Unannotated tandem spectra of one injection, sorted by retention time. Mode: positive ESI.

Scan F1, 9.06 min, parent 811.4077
mzs: [184.073,709.383,811.409]
intensities: [4.8,27.6,100.0]

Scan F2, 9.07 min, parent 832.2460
mzs: [184.072,221.084,281.051,341.017,355.069,369.352,415.037,429.089,429.324,503.109,577.137,649.517,773.513,832.244]
intensities: [2.2,2.7,4.8,1.6,15.6,3.6,1.7,2.8,1.3,3.2,1.4,3.0,3.5,100.0]

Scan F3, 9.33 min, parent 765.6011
mzs: [343.264,344.264,580.536,680.625,682.635,683.636,703.606,765.606]
intensities: [3.0,2.4,8.5,75.7,3.4,20.9,22.6,100.0]

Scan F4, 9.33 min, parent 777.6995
mzs: [88.112,119.026,616.186,640.639,641.638,675.625,676.646,676.679,681.628,695.586,717.596,760.512,760.715,760.763]
intensities: [13.5,10.1,38.3,23.0,100.0,5.8,5.5,23.2,7.7,11.1,12.7,6.1,5.8,13.1]

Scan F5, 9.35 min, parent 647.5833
mzs: [243.213,279.230,317.243,359.292,367.345,369.353,371.290,385.228,403.243,439.362,441.293,549.461,591.403,647.575]
intensities: [0.8,4.5,0.9,1.9,1.3,13.4,1.3,1.0,1.3,0.8,2.9,1.1,1.1,100.0]

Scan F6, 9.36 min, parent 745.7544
mzs: [59.062,88.076,88.112,384.368,467.314,641.645,679.627,680.618,685.619,685.650,687.571,687.600,710.622,745.746]
intensities: [6.7,1.7,34.8,1.6,1.2,1.4,1.8,3.5,3.1,1.6,5.8,1.5,2.2,100.0]

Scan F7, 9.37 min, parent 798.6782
mzs: [88.112,149.021,167.036,279.158,391.284,680.628,682.626,798.677]
intensities: [8.0,9.3,3.2,5.0,58.7,16.3,2.3,100.0]

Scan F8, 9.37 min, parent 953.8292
mzs: [149.023,205.083,279.158,640.632,658.627,658.650,675.665,846.547,936.743]
intensities: [3.4,9.8,37.6,100.0,3.6,3.2,60.3,5.4,3.3]

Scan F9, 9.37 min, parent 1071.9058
mzs: [413.263,414.271,663.446,664.470,679.619,680.622,681.625,1071.901]
intensities: [39.5,18.8,1.3,1.7,1.2,22.8,39.0,100.0]

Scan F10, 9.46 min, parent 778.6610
mzs: [221.047,237.041,461.294,473.331,489.327,491.345,725.613,731.592,743.623,760.655,761.639,778.662]
intensities: [11.0,3.8,4.4,18.9,3.0,4.9,7.0,3.5,82.9,2.7,15.3,100.0]

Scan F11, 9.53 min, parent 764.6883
mzs: [102.127,369.352,413.268,493.424,579.536,616.180,617.183,618.190,623.510,663.451,663.571,728.483,746.729,764.692]
intensities: [23.4,1.7,2.0,1.9,30.6,3.7,18.3,1.6,1.3,1.5,1.5,1.4,1.4,100.0]

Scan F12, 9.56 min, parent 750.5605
mzs: [88.112,477.394,549.492,577.516,617.184,715.598,715.648,750.562]
intensities: [10.2,1.1,0.9,0.6,1.8,0.5,0.8,100.0]

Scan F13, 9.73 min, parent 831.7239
mzs: [59.062,184.073,413.255,413.264,435.473,441.302,648.547,724.360,749.689,754.417,771.480,772.489,795.396,831.727]
intensities: [4.9,1.3,1.1,0.9,0.9,2.7,1.6,1.0,0.9,2.2,1.2,3.0,0.6,100.0]

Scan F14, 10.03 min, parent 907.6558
mzs: [264.265,311.235,561.487,562.493,584.579,585.584,610.493,621.486,648.510,849.696,875.713,889.817,890.743,907.644]
intensities: [5.7,5.2,37.3,60.1,5.5,10.1,8.1,4.8,10.7,80.4,10.8,100.0,18.8,41.4]

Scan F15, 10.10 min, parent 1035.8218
mzs: [875.716,877.709,877.735,899.712,901.726,950.734,950.769,953.734,953.759,975.737,976.696,977.746,977.777,1035.825]
intensities: [3.9,2.5,2.4,2.2,9.3,3.7,3.0,2.9,5.2,28.0,2.8,10.0,6.2,100.0]

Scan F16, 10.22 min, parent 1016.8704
mzs: [88.112,162.108,550.495,574.486,623.512,851.711,852.718,878.761,931.766,998.692,999.664,999.699,999.743,1016.859]
intensities: [8.8,0.6,0.7,0.8,0.6,2.2,17.7,0.9,1.0,2.9,1.3,7.1,1.9,100.0]

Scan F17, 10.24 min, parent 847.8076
mzs: [547.476,548.478,549.490,550.493,573.490,574.493,575.505,576.508,578.525,601.523,602.526,812.727,830.737,845.061]
intensities: [27.9,43.9,58.3,76.3,67.9,92.9,74.4,100.0,12.6,10.1,25.2,7.8,42.4,7.2]

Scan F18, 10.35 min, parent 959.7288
mzs: [877.727,901.736,959.728]
intensities: [100.0,7.3,71.8]

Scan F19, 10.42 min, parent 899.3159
mzs: [269.227,287.237,313.275,339.291,575.506,576.510,577.521,578.524,599.507,600.510,625.523,626.526,881.764,882.768]
intensities: [7.4,12.0,9.1,9.3,14.5,13.6,100.0,83.4,22.6,23.8,31.4,35.7,12.1,36.8]

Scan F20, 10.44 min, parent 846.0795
mzs: [547.481,549.482,549.499,551.519,573.491,574.489,575.481,575.504,575.526,577.519,601.514,758.570,758.597,759.572]
intensities: [55.3,22.6,36.1,23.2,100.0,19.7,23.7,77.6,37.0,11.9,28.3,45.4,36.3,13.6]

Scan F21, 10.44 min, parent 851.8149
mzs: [549.489,550.493,551.496,552.503,553.513,554.516,575.505,576.509,577.513,578.518,579.529,580.531,605.544,834.761]
intensities: [5.7,25.3,43.7,42.5,22.0,16.1,10.2,49.0,95.4,100.0,49.9,43.3,3.2,7.0]

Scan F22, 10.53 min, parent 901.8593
mzs: [575.505,576.509,577.521,578.524,599.506,600.509,601.520,602.524,603.536,604.539,627.537,628.540,866.772,884.784]
intensities: [12.9,22.4,31.6,46.9,10.9,21.2,73.2,100.0,51.7,73.8,29.5,53.8,16.9,75.0]

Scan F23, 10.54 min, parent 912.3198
mzs: [589.517,591.535,603.537,607.856,608.861,609.869,610.874,611.876,612.890,613.518,613.896,894.854,895.775,912.321]
intensities: [2.4,10.0,1.9,17.3,20.4,18.7,12.3,10.3,5.8,2.2,2.2,9.4,3.0,100.0]

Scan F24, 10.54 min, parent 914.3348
mzs: [608.863,609.869,610.877,611.883,612.888,613.892,914.332]
intensities: [2.3,23.4,31.2,22.1,12.8,5.5,100.0]

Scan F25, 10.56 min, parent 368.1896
mzs: [88.112,89.115,90.118,102.091,323.303]
intensities: [100.0,48.4,6.3,3.7,3.1]

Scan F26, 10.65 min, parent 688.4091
mzs: [367.335,368.181,369.355,392.292,393.313,671.487,671.523,688.400]
intensities: [6.1,3.3,100.0,5.7,3.4,11.3,12.8,4.6]

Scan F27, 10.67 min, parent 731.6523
mzs: [59.062,88.113,184.072,191.183,259.243,383.374,384.374,385.379,386.379,409.383,410.388,600.421,713.721,731.647]
intensities: [13.1,0.8,1.4,1.2,1.1,2.9,14.2,17.6,4.5,4.9,5.7,1.7,1.4,100.0]

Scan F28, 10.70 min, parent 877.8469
mzs: [265.252,575.506,576.510,577.520,578.523,579.536,580.539,603.537,604.540,606.555,860.784,875.008]
intensities: [4.1,9.5,17.6,76.8,100.0,7.1,12.6,59.6,86.3,7.1,13.8,5.1]

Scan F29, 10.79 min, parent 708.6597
mzs: [59.062,60.084,88.110,161.133,327.291,369.356,384.370,385.376,386.388,593.531,593.555,593.592,673.583,708.652]
intensities: [11.3,2.8,4.7,1.8,2.3,41.9,1.8,3.1,3.2,6.6,3.2,1.9,1.6,100.0]

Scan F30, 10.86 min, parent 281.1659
mzs: [121.027,122.031,123.032,149.022,150.025,151.027,206.087,207.091,281.164]
intensities: [4.1,3.8,3.2,57.8,82.9,100.0,5.9,15.5,19.1]

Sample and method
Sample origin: Mus musculus
Strain: C57BL/6
Treatment: control diet
Time: 16 weeks of age
Material: plasma
Study: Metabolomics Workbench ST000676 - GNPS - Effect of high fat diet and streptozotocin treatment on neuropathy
